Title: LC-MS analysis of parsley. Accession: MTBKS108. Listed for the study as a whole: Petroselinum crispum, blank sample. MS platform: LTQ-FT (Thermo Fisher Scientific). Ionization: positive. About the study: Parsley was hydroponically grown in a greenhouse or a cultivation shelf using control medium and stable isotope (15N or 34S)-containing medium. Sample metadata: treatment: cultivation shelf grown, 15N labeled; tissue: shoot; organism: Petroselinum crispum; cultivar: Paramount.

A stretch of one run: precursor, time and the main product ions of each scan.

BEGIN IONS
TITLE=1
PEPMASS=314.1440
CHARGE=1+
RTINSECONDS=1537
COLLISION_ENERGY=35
134.925 34
152.021 5
295.905 8
296.732 100
END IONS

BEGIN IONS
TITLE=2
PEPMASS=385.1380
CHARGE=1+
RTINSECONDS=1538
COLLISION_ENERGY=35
147.059 3
205.023 13
215.123 4
219.153 6
223.078 11
229.161 4
247.063 7
265.131 66
301.181 3
331.219 4
349.164 18
367.188 100
END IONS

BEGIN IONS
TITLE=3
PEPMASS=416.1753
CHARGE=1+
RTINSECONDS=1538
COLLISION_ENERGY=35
163.000 3
320.306 13
320.938 38
338.816 100
398.653 13
END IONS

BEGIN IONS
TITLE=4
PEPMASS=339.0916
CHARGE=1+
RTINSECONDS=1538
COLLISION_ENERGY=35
144.910 7
158.940 5
162.959 20
177.083 14
190.984 5
209.083 5
219.188 9
258.076 5
272.271 4
293.173 11
295.089 5
298.187 6
303.221 19
310.989 7
320.300 19
321.017 100
324.276 4
329.987 4
END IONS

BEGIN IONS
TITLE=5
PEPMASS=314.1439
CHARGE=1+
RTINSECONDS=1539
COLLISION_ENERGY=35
134.930 37
152.018 4
295.907 14
296.863 100
END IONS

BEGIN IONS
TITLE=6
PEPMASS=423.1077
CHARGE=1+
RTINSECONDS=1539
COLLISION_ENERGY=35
170.981 32
260.981 100
387.211 4
405.062 11
END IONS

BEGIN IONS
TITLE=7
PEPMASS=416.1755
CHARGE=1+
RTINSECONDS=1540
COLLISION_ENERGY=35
162.936 5
253.070 6
303.095 4
320.145 7
320.956 54
338.345 17
338.960 100
397.365 5
398.303 6
398.934 10
END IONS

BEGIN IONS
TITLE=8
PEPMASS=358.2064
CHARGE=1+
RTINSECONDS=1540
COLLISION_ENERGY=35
151.079 100
295.111 4
312.372 4
313.028 14
339.732 3
END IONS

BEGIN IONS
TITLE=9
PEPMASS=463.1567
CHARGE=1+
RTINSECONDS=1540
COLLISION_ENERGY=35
167.096 26
235.081 5
283.074 7
287.238 4
301.196 10
315.153 4
347.229 3
413.869 4
444.513 16
445.199 100
END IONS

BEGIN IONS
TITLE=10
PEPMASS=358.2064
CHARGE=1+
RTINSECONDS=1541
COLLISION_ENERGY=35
151.015 100
295.066 4
312.927 17
339.738 3
END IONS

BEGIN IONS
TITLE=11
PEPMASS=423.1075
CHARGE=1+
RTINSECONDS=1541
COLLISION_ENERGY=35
170.949 35
261.001 100
387.236 3
405.171 10
END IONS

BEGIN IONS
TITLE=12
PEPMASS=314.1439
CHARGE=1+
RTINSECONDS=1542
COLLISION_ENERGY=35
134.969 36
295.971 10
296.713 100
END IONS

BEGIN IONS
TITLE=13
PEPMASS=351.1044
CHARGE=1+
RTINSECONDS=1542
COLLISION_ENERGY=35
105.951 6
188.132 30
189.091 14
203.061 7
217.221 10
220.945 9
233.136 5
261.036 5
270.025 6
277.161 5
287.205 5
291.214 7
303.267 7
305.061 100
307.077 31
322.788 5
332.189 9
333.189 55
END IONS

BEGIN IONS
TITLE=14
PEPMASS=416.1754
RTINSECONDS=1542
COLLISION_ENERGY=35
162.928 4
302.971 3
320.329 9
321.002 51
337.929 6
338.929 100
397.308 4
398.132 4
398.735 11
END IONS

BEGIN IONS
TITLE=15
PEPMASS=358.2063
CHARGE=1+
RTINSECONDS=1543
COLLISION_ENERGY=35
151.004 100
294.982 4
312.323 3
313.050 13
340.421 16
END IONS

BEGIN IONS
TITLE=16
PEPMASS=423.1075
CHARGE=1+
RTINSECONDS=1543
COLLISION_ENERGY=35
170.924 29
261.011 100
387.262 4
405.182 9
END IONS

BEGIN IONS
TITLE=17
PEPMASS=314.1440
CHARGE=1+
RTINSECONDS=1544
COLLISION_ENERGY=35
134.958 37
295.888 10
296.724 100
END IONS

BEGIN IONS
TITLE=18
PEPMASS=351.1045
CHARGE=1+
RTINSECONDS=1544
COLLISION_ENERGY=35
170.126 5
188.174 37
189.077 18
215.875 4
216.997 16
220.958 9
231.152 4
261.070 6
263.117 10
264.956 4
277.326 7
287.126 4
291.149 7
305.082 100
307.078 30
315.191 8
333.214 75
341.651 15
END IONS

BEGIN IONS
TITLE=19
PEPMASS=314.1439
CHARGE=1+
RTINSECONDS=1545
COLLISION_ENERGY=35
134.879 33
295.774 11
296.817 100
END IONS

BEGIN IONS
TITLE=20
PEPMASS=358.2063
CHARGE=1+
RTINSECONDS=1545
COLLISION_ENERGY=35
151.004 100
294.957 5
312.982 15
END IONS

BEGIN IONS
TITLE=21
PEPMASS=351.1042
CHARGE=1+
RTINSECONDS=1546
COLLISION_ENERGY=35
170.103 5
188.199 41
189.163 12
217.097 17
219.242 5
261.126 4
262.994 9
288.991 5
290.946 10
295.115 5
305.138 100
307.016 30
315.044 8
321.141 4
323.128 5
332.058 5
333.141 73
341.693 12
END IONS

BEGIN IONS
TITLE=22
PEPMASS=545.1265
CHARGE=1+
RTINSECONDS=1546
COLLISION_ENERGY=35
234.981 5
311.170 11
321.061 6
338.245 3
339.094 32
397.243 4
414.298 14
415.222 100
469.244 14
526.607 3
527.248 9
END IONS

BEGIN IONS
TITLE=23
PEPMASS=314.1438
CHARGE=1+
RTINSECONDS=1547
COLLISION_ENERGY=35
134.964 36
295.798 7
296.801 100
END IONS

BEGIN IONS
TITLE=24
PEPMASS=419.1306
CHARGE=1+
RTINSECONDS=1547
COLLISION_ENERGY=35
135.067 4
153.065 14
171.105 22
333.213 25
339.165 7
357.178 43
375.171 100
401.228 53
END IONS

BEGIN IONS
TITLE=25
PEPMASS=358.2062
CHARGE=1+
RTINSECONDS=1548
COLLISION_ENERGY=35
133.068 3
151.020 100
294.917 9
313.222 8
339.355 6
END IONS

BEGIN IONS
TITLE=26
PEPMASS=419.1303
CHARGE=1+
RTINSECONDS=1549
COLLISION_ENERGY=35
134.960 5
152.980 16
171.026 24
333.174 34
339.180 7
357.238 44
375.131 100
401.129 60
END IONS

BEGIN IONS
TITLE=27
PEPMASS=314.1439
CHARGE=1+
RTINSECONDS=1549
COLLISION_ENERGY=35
134.968 34
296.008 13
296.739 100
END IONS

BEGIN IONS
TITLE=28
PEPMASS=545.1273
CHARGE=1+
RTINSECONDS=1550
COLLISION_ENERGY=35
235.181 5
311.088 12
321.158 7
339.129 35
397.239 4
414.185 9
415.168 100
469.244 15
487.232 12
527.231 12
END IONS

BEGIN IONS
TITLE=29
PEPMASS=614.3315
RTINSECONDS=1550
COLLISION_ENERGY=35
271.152 28
334.994 82
387.989 34
392.313 97
407.173 55
437.755 51
451.348 27
452.190 71
464.300 100
484.304 75
505.564 58
516.104 52
561.653 28
565.384 33
570.367 28
583.503 34
592.331 46
595.979 57
END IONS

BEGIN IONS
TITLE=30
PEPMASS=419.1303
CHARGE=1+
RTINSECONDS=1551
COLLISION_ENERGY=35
135.018 5
153.010 13
171.017 24
333.199 30
339.244 9
357.281 45
374.105 5
375.222 100
401.161 63
END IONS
